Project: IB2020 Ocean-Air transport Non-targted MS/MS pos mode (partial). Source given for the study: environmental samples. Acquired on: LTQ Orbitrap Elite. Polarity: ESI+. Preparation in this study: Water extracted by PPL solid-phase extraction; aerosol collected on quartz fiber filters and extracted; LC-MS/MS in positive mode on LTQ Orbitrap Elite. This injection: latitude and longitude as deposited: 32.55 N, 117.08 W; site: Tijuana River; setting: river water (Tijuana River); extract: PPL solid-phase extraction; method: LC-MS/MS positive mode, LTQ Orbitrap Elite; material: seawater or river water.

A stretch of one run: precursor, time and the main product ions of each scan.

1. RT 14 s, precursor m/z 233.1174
mz: [145.101,159.080,159.116,173.096,173.132,177.091,187.111,187.148,205.086,205.121,215.069,215.106,215.142,233.114]
I: [9,6,14,19,11,8,9,11,7,12,10,12,10,100]

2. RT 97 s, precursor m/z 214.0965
mz: [89.059,117.038,126.043,133.085,135.048,154.086,156.065,192.082,196.096,207.053,214.094]
I: [4,4,100,3,16,2,4,7,4,5,24]

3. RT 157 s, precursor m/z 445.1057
mz: [144.080,277.095,321.121,365.147,366.151,445.104]
I: [1,2,3,63,8,100]

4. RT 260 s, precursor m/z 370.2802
mz: [103.075,115.076,123.154,131.879,147.102,221.107,269.076,306.338,310.109,322.153,324.119,352.078,352.157,352.194]
I: [45,27,15,15,17,74,32,15,15,100,22,16,17,24]

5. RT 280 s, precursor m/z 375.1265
mz: [375.126,375.162,375.195]
I: [21,100,3]

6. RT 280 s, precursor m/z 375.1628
mz: [375.126,375.162,375.195]
I: [11,100,6]

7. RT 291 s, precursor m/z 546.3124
mz: [80.906,117.054,142.137,150.831,184.077,193.057,231.793,273.857,276.889,305.154,443.282,500.054]
I: [49,100,50,60,50,56,54,55,54,57,55,57]

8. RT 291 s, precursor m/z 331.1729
mz: [85.028,331.173]
I: [1,100]

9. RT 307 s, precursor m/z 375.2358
mz: [375.199,375.235]
I: [11,100]

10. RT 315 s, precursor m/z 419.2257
mz: [419.220,419.259]
I: [100,18]

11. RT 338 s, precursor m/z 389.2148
mz: [389.178,389.214,389.253]
I: [5,56,100]

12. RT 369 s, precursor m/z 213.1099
mz: [85.100,90.054,113.096,153.127,157.101,169.086,171.080,171.116,183.174,185.095,185.132,186.090,195.079,213.110]
I: [1,1,1,1,1,1,1,1,1,2,1,1,1,100]

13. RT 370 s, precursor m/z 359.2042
mz: [359.167,359.202]
I: [23,100]

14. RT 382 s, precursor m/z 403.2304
mz: [289.892,403.231]
I: [1,100]

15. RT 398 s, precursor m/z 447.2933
mz: [446.280,447.295]
I: [33,100]

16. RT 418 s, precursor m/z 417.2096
mz: [345.224]
I: [100]

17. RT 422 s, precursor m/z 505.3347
mz: [87.044,91.054,117.054]
I: [100,76,72]

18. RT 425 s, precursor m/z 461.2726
mz: [461.231,461.278]
I: [20,100]

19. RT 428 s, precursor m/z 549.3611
mz: [549.286,549.353]
I: [32,100]

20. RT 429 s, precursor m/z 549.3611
mz: [549.286,549.354]
I: [34,100]

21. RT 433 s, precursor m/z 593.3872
mz: [593.311,593.388,593.503]
I: [23,100,4]

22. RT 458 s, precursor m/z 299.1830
mz: [267.140,281.155,287.998,299.182]
I: [2,1,1,100]

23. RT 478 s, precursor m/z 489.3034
mz: [489.302]
I: [100]

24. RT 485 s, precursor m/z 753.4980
mz: [753.495]
I: [100]

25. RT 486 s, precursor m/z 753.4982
mz: [753.495]
I: [100]

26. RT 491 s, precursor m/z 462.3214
mz: [132.018,141.115,171.884,200.230,215.107,285.784,328.694,344.828,355.262,418.162,462.315]
I: [3,3,3,5,3,3,3,3,3,4,100]

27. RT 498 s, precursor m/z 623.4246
mz: [622.419,622.505,622.546,623.422,623.549]
I: [100,3,3,83,2]

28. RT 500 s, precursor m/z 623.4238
mz: [622.419,623.422]
I: [47,100]

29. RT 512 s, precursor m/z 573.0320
mz: [95.085,124.999,143.009,169.025,201.112,245.033,246.159,267.002,343.010,391.155]
I: [7,79,6,100,6,15,5,29,17,12]

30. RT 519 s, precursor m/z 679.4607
mz: [679.459,679.602]
I: [100,3]

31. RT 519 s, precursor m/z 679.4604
mz: [679.458]
I: [100]

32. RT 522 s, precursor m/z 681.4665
mz: [680.461,680.557,680.605,681.464,681.608]
I: [65,2,2,100,3]

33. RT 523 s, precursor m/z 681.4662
mz: [680.461,681.464]
I: [56,100]

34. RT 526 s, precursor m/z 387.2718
mz: [287.146,387.272]
I: [1,100]

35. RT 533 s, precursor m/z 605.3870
mz: [605.385]
I: [100]

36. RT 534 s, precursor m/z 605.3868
mz: [605.385]
I: [100]

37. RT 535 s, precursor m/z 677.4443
mz: [676.435,677.442]
I: [1,100]

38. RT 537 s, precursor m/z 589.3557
mz: [151.199,589.353]
I: [1,100]

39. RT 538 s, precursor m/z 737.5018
mz: [737.500,737.662]
I: [100,4]

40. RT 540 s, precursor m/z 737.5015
mz: [737.499]
I: [100]

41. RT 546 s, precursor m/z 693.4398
mz: [120.146,152.843,164.889,203.876,319.323,341.191,399.234,523.270,556.765,693.436]
I: [1,1,1,1,1,1,2,1,1,100]

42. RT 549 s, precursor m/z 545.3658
mz: [503.318,545.364]
I: [1,100]

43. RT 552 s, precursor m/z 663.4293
mz: [663.426,663.566]
I: [100,3]

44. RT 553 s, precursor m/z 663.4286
mz: [592.366,663.426]
I: [1,100]

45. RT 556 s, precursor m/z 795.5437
mz: [795.541]
I: [100]

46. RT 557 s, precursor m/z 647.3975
mz: [646.391,647.394]
I: [1,100]

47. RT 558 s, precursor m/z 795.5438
mz: [795.541,795.723]
I: [100,3]

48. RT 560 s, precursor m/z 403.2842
mz: [59.041,75.968,86.998,109.064,143.045,163.046,198.245,256.863,283.275,317.036,335.237,353.247,385.273]
I: [20,25,23,37,24,28,24,24,23,24,55,67,100]

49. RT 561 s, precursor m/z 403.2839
mz: [97.064,109.064,123.080,177.127,211.148,257.189,289.216,325.253,335.236,353.246,367.263,371.203,385.272,403.288]
I: [30,34,11,14,8,9,11,10,50,69,20,11,100,71]

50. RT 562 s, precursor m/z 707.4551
mz: [707.452]
I: [100]

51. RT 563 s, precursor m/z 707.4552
mz: [707.452]
I: [100]

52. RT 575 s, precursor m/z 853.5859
mz: [853.583,853.721,853.787]
I: [100,4,4]

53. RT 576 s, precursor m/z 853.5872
mz: [853.582,853.720,853.786]
I: [100,4,4]

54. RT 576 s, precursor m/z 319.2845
mz: [89.059]
I: [100]

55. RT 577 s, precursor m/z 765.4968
mz: [765.493,765.667]
I: [100,3]

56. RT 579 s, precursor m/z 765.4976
mz: [765.494]
I: [100]

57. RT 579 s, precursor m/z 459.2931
mz: [458.319,459.283,459.334]
I: [3,100,26]

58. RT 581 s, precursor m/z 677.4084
mz: [677.405,677.549]
I: [100,3]

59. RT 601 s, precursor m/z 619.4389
mz: [619.436,619.562]
I: [100,3]

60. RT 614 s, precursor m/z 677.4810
mz: [677.478,677.578,677.621]
I: [100,3,3]
